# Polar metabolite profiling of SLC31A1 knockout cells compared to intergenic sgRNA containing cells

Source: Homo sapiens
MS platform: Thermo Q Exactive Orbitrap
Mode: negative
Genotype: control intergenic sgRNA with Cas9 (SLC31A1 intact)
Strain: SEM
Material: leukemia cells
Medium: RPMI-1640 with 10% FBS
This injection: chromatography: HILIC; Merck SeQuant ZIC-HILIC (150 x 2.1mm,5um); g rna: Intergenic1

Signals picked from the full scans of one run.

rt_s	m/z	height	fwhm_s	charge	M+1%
562	198.014	8.5e4	8	-	-
563	131.046	1.2e6	5	1	7
563	349.078	8.9e5	16	1	18
563	456.086	7.4e5	14	1	18
563	96.977	4.7e5	172	-	-
563	123.009	3.0e5	17	-	-
563	157.014	2.8e5	19	-	-
563	341.051	2.0e5	16	-	-
563	309.083	1.6e5	23	-	-
563	475.002	1.6e5	14	-	-
563	394.986	1.5e5	15	-	-
563	297.973	1.4e5	13	-	-
563	375.950	1.2e5	14	-	-
563	173.957	1.0e5	16	-	-
563	315.072	8.5e4	7	-	-
563	214.049	8.4e4	8	-	-
564	153.990	2.7e5	31	-	-
564	319.067	2.7e5	29	-	-
564	249.021	2.0e5	8	-	-
564	389.073	2.0e5	28	-	-
564	197.909	1.7e5	10	-	-
564	166.015	1.5e5	64	-	-
564	197.958	1.2e5	44	-	-
564	355.052	1.1e5	12	-	-
564	313.969	9.7e4	30	-	-
564	336.990	8.3e4	20	-	-
565	289.056	9.4e5	12	1	13
565	271.004	7.2e5	10	-	-
565	215.020	5.7e5	21	-	-
565	108.003	3.9e5	7	-	-
565	207.051	3.3e5	12	-	-
565	314.965	2.9e5	29	-	-
565	197.915	2.6e5	9	-	-
565	345.083	2.1e5	14	-	-
565	197.970	1.5e5	35	-	-
565	271.046	1.4e5	42	-	-
565	79.957	1.3e5	12	-	-
565	401.946	1.1e5	9	-	-
565	459.090	1.0e5	15	-	-
567	253.056	5.5e5	13	-	-
567	317.052	2.6e5	38	-	-
567	344.975	2.4e5	9	-	-
567	497.095	1.2e5	8	-	-
568	113.036	3.7e5	10	-	-
568	394.938	1.6e5	15	-	-
568	400.035	1.1e5	13	-	-
568	153.947	1.0e5	8	-	-
568	256.236	9.5e4	39	-	-
568	411.104	9.1e4	17	-	-
568	297.047	8.8e4	9	-	-
568	164.000	8.7e4	5	-	-
569	278.043	1.7e5	9	-	-
569	222.043	1.1e5	8	-	-
569	169.098	1.1e5	91	-	-
569	426.039	1.0e5	14	-	-
569	239.004	8.6e4	37	-	-
569	327.057	8.4e4	9	-	-
570	505.012	3.5e5	14	1	20
570	322.057	2.6e5	17	-	-
570	200.056	2.4e5	12	-	-
570	387.057	2.1e5	22	-	-
570	332.976	1.7e5	23	-	-
570	151.025	1.4e5	27	-	-
570	386.088	1.0e5	6	-	-
570	90.971	8.9e4	40	-	-
571	197.977	7.3e5	30	-	-
571	213.040	4.3e5	10	-	-
571	114.020	3.5e5	14	-	-
571	231.062	2.9e5	19	-	-
571	504.016	1.3e5	7	-	-
571	233.155	1.1e5	38	-	-
571	143.035	1.0e5	73	-	-
571	86.025	8.4e4	36	-	-
571	297.025	8.3e4	21	-	-
572	187.025	1.1e6	10	1	8
572	193.035	5.1e5	13	-	-
572	427.036	3.4e5	14	-	-
572	226.036	2.5e5	15	-	-
572	291.072	1.0e5	35	-	-
572	154.005	8.8e4	21	-	-
572	406.902	8.4e4	14	-	-
574	186.005	3.9e5	12	-	-
574	232.925	1.7e5	30	-	-
574	170.046	1.4e5	12	-	-
575	229.035	5.2e5	46	-	-
575	154.947	4.4e5	27	-	-
575	197.912	3.7e5	46	-	-
575	169.014	3.2e5	22	-	-
575	144.067	1.8e5	9	-	-
575	153.945	1.5e5	53	-	-
575	235.991	9.4e4	20	-	-
575	384.957	9.3e4	12	-	-
575	195.906	8.8e4	17	-	-
575	225.062	8.4e4	9	-	-
576	371.062	5.7e5	16	1	18
576	236.988	3.4e5	24	-	-
576	116.928	3.1e5	21	-	-
576	229.047	2.3e5	16	-	-
576	301.057	1.8e5	16	-	-
576	208.935	1.4e5	30	-	-
576	173.957	1.3e5	12	-	-
576	145.051	1.3e5	12	-	-
576	134.018	8.4e4	15	-	-
577	172.958	8.2e5	28	-	-
577	379.088	6.8e5	27	-	-
577	175.025	2.4e5	21	-	-
577	219.968	1.7e5	17	-	-
577	307.031	1.3e5	16	-	-
577	243.062	1.2e5	17	-	-
577	336.899	1.2e5	25	-	-
577	242.031	9.6e4	10	-	-
578	194.906	6.4e5	15	-	-
578	251.041	5.2e5	23	-	-
578	108.003	4.6e5	27	-	-
578	214.985	2.1e5	42	-	-
578	185.009	2.0e5	21	-	-
578	272.883	1.5e5	14	-	-
578	295.067	1.5e5	29	-	-
579	258.921	2.3e5	22	-	-
579	442.962	1.6e5	9	-	-
579	215.977	1.3e5	39	-	-
579	151.040	1.1e5	65	-	-
579	414.967	1.1e5	22	-	-
579	444.965	1.1e5	8	-	-
579	255.015	8.6e4	10	-	-
580	197.978	7.1e5	27	-	-
580	535.026	1.1e5	20	-	-
580	222.982	1.1e5	37	-	-
580	74.994	9.4e4	38	-	-
580	153.031	9.3e4	47	-	-
580	210.041	8.7e4	6	-	-
582	185.987	3.4e5	20	-	-
582	563.986	2.3e5	17	-	-
582	170.997	1.6e5	37	-	-
582	625.951	1.1e5	14	-	-
582	410.960	8.4e4	7	-	-
583	219.051	1.0e6	10	-	-
583	197.996	7.5e5	115	-	-
583	134.047	3.1e5	13	-	-
583	211.025	3.1e5	15	-	-
583	197.999	3.0e5	44	-	-
583	248.049	2.3e5	35	-	-
583	390.981	1.6e5	17	-	-
583	198.005	1.2e5	21	-	-
583	198.016	1.2e5	20	-	-
583	258.025	9.4e4	6	-	-
584	87.009	1.1e6	20	-	-
584	297.912	3.4e5	79	-	-
584	344.976	3.0e5	8	-	-
584	177.041	2.6e5	14	-	-
584	405.067	1.8e5	20	-	-
584	122.025	1.8e5	67	-	-
584	197.965	1.2e5	12	-	-
584	185.969	9.6e4	46	-	-
585	257.030	4.7e5	23	-	-
585	104.035	4.6e5	10	-	-
585	351.094	3.7e5	14	-	-
585	153.990	2.7e5	29	-	-
585	336.062	2.1e5	10	-	-
585	209.030	2.0e5	14	-	-
585	375.057	1.9e5	19	-	-
585	198.040	1.8e5	17	-	-
585	272.041	1.6e5	17	-	-
585	77.028	1.5e5	10	-	-
585	232.046	1.1e5	25	-	-
585	333.028	1.1e5	16	-	-
585	137.036	1.0e5	58	-	-
585	96.009	9.0e4	40	-	-
585	164.056	8.6e4	9	-	-
585	147.020	8.6e4	28	-	-
585	453.088	8.5e4	15	-	-
586	337.058	8.4e5	8	1	12
586	74.025	5.7e5	10	-	-
586	335.043	4.6e5	10	-	-
586	365.053	4.3e5	13	-	-
586	363.038	2.8e5	10	-	-
586	233.030	2.4e5	37	-	-
586	323.042	2.0e5	12	-	-
586	259.057	2.0e5	10	-	-
586	266.998	1.6e5	16	-	-
586	83.014	1.4e5	21	-	-
586	309.018	1.4e5	15	-	-
586	304.036	1.3e5	6	-	-
586	364.057	1.2e5	12	-	-
587	305.032	3.6e5	12	-	-
587	108.042	3.1e5	12	-	-
587	299.041	1.5e5	43	-	-
587	146.037	1.4e5	12	-	-
587	242.067	1.4e5	18	-	-
587	351.038	1.2e5	10	-	-
587	381.104	1.2e5	25	-	-
587	220.054	1.1e5	16	-	-
587	195.030	1.1e5	30	-	-
587	498.148	9.7e4	9	-	-
587	88.004	8.6e4	16	-	-
589	148.994	4.9e5	149	-	-
589	146.092	3.1e5	13	-	-
589	292.067	2.2e5	12	-	-
589	145.997	1.7e5	6	-	-
589	498.133	1.5e5	12	-	-
